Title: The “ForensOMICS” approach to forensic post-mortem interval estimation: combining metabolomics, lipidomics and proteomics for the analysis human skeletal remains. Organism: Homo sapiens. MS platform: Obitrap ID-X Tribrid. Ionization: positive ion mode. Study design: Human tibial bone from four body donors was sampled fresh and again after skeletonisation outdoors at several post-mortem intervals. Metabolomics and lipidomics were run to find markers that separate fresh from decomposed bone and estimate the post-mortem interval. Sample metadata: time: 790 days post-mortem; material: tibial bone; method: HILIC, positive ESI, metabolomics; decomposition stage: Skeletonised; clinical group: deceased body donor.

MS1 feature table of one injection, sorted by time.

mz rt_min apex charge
748.0333 9.34 1.6e5 -
689.4900 9.34 1.2e5 -
627.3454 9.34 1.2e5 -
535.3989 9.34 1.0e5 -
726.5222 9.34 9.8e4 -
523.2498 9.34 8.8e4 -
169.1694 9.34 8.4e4 -
385.2193 9.34 8.0e4 -
317.1811 9.34 7.9e4 -
643.4047 9.34 7.7e4 -
186.2210 9.34 7.4e4 -
653.3604 9.34 7.2e4 -
756.0304 9.34 6.6e4 -
836.0850 9.34 6.6e4 -
385.2074 9.34 5.9e4 -
665.4174 9.34 5.9e4 -
594.4433 9.34 5.7e4 -
652.3759 9.34 5.6e4 -
395.2009 9.34 5.4e4 -
545.2321 9.34 5.4e4 -
287.1706 9.34 5.4e4 -
568.3072 9.34 5.3e4 -
714.3526 9.34 5.3e4 -
548.2791 9.34 5.3e4 -
654.3637 9.34 5.0e4 -
519.2525 9.34 4.8e4 -
508.6592 9.34 4.8e4 -
584.2661 9.34 4.7e4 -
329.1922 9.34 4.6e4 -
565.3604 9.34 4.6e4 -
556.3077 9.34 4.6e4 -
244.1107 9.36 8.0e4 -
513.2291 9.37 1.8e5 1
524.2929 9.37 9.7e4 -
129.1018 9.37 6.9e4 -
535.2112 9.37 5.4e4 -
260.1598 9.37 5.1e4 -
214.1292 9.38 2.7e5 1
304.1316 9.38 7.5e4 -
499.2850 9.38 6.0e4 -
243.1444 9.40 2.6e5 1
464.1742 9.40 1.5e5 1
238.1155 9.40 1.3e5 -
529.2967 9.40 1.1e5 1
351.1632 9.40 6.6e4 -
575.2895 9.40 5.0e4 -
329.1809 9.41 2.5e5 1
426.2342 9.41 1.2e5 -
487.2500 9.41 7.1e4 -
272.1708 9.41 5.0e4 -
335.2180 9.42 2.2e5 1
539.2444 9.42 1.8e5 -
414.2340 9.42 1.1e5 -
472.2754 9.42 9.3e4 -
276.1544 9.42 4.7e4 -
244.2124 9.43 9.0e4 -
194.0894 9.43 7.3e4 -
228.1335 9.43 5.9e4 -
172.1075 9.43 5.2e4 -
724.3965 9.43 4.9e4 1
515.2807 9.43 4.8e4 -
350.1792 9.44 7.5e4 -
328.1966 9.44 5.4e4 -
174.1231 9.45 1.7e5 -
290.1701 9.45 5.1e4 -
286.1865 9.46 2.2e5 1
400.2184 9.46 1.6e5 -
267.1421 9.46 1.3e5 1
245.1600 9.46 1.1e5 -
167.1537 9.46 8.4e4 -
540.2471 9.46 6.8e4 -
173.4605 9.46 6.3e4 -
498.2298 9.46 5.2e4 -
561.2262 9.46 4.7e4 -
520.2110 9.47 4.7e4 -
542.2917 9.48 1.9e5 1
158.9635 9.48 1.8e5 -
362.9257 9.48 1.6e5 -
242.1491 9.48 8.2e4 -
202.1180 9.48 6.2e4 -
272.1596 9.49 2.9e5 1
471.2551 9.49 1.8e5 1
522.2634 9.49 1.4e5 1
366.1745 9.49 1.1e5 -
427.2403 9.49 7.4e4 -
210.1206 9.49 7.1e4 -
730.4074 9.49 6.6e4 -
478.2374 9.49 6.5e4 -
594.3232 9.49 5.3e4 -
246.1440 9.50 1.5e5 -
356.2034 9.50 1.6e5 -
498.9002 9.50 1.1e5 -
371.2397 9.50 1.1e5 1
483.2188 9.50 9.3e4 1
294.1422 9.50 7.0e4 -
549.2742 9.50 5.8e4 -
405.1850 9.50 5.0e4 -
335.1680 9.51 3.3e5 -
313.1861 9.51 1.3e5 -
394.2078 9.51 8.4e4 -
268.1260 9.51 6.5e4 -
505.2007 9.51 6.1e4 -
500.2819 9.51 5.6e4 -
402.2338 9.51 5.1e4 -
424.8963 9.51 4.9e4 -
492.8831 9.51 4.7e4 -
175.1072 9.52 1.4e5 -
314.1813 9.53 1.5e5 1
467.2601 9.53 7.3e4 1
518.2681 9.53 5.7e4 -
407.1915 9.53 5.0e4 -
702.8612 9.53 4.9e4 -
309.1525 9.54 1.1e5 -
380.1903 9.54 1.1e5 -
489.2422 9.54 1.0e5 1
337.1667 9.54 6.5e4 -
358.2076 9.54 6.3e4 -
371.1559 9.54 6.3e4 -
306.8936 9.54 6.0e4 -
437.2111 9.54 5.1e4 -
317.1810 9.54 4.9e4 -
258.1304 9.55 1.5e5 -
444.2444 9.55 5.4e4 -
205.1176 9.56 3.3e5 1
667.3030 9.56 8.0e4 -
227.0995 9.56 7.0e4 -
323.1680 9.56 5.5e4 -
451.2268 9.56 5.4e4 -
260.1596 9.56 4.7e4 -
126.0545 9.57 2.5e5 -
144.9817 9.57 2.2e5 -
173.4601 9.57 1.8e5 -
189.1227 9.57 1.3e5 -
294.9380 9.57 1.1e5 -
566.8870 9.57 1.1e5 -
349.8913 9.57 1.1e5 -
374.2031 9.57 7.6e4 -
504.2531 9.57 7.4e4 -
442.8688 9.57 4.6e4 -
430.9129 9.58 2.2e5 -
295.1368 9.58 5.3e4 -
442.2288 9.58 4.7e4 -
417.8788 9.59 7.3e4 -
668.3056 9.59 6.5e4 -
634.8743 9.59 5.5e4 -
336.1540 9.59 5.5e4 -
353.8682 9.59 5.5e4 -
468.2078 9.59 5.1e4 -
420.2217 9.59 4.9e4 -
421.8558 9.59 4.7e4 -
579.2845 9.61 7.8e4 -
118.0858 9.62 3.2e5 -
126.0545 9.62 3.0e5 -
281.9037 9.62 1.3e5 -
301.1973 9.62 7.6e4 -
343.1969 9.62 6.8e4 -
445.2399 9.62 5.1e4 -
243.1443 9.63 1.7e5 -
373.2077 9.63 1.1e5 -
230.1968 9.63 8.1e4 -
186.1343 9.63 7.8e4 -
303.1652 9.63 6.9e4 -
556.3072 9.63 6.9e4 -
281.1001 9.63 6.3e4 -
102.1273 9.63 5.0e4 -
168.0738 9.64 1.3e5 -
279.1419 9.64 9.5e4 -
468.2554 9.64 6.8e4 -
385.2192 9.64 4.9e4 -
419.2009 9.65 2.1e5 1
490.2374 9.65 1.4e5 1
412.2185 9.65 1.3e5 1
356.9087 9.65 6.4e4 -
341.1812 9.65 6.2e4 -
722.3828 9.65 5.9e4 1
673.2902 9.65 5.7e4 -
487.2265 9.65 5.2e4 -
356.2031 9.65 5.0e4 -
420.8844 9.65 4.9e4 -
324.1521 9.65 4.6e4 -
477.2428 9.65 4.6e4 -
397.2189 9.66 1.1e5 -
421.2167 9.66 1.1e5 1
651.3083 9.66 9.5e4 1
186.1231 9.67 7.1e4 -
244.2125 9.68 8.8e4 -
399.2349 9.68 7.9e4 -
386.2032 9.68 5.2e4 -
455.2606 9.68 4.8e4 -
302.1702 9.69 1.6e5 -
355.1969 9.69 1.2e5 -
399.2231 9.69 1.1e5 -
696.3660 9.69 4.6e4 -
356.1922 9.70 2.7e5 1
378.1745 9.70 2.6e5 1
182.0894 9.70 1.6e5 -
330.1874 9.70 1.1e5 -
377.1793 9.70 1.1e5 -
478.2378 9.70 6.8e4 -
625.3292 9.70 6.7e4 1
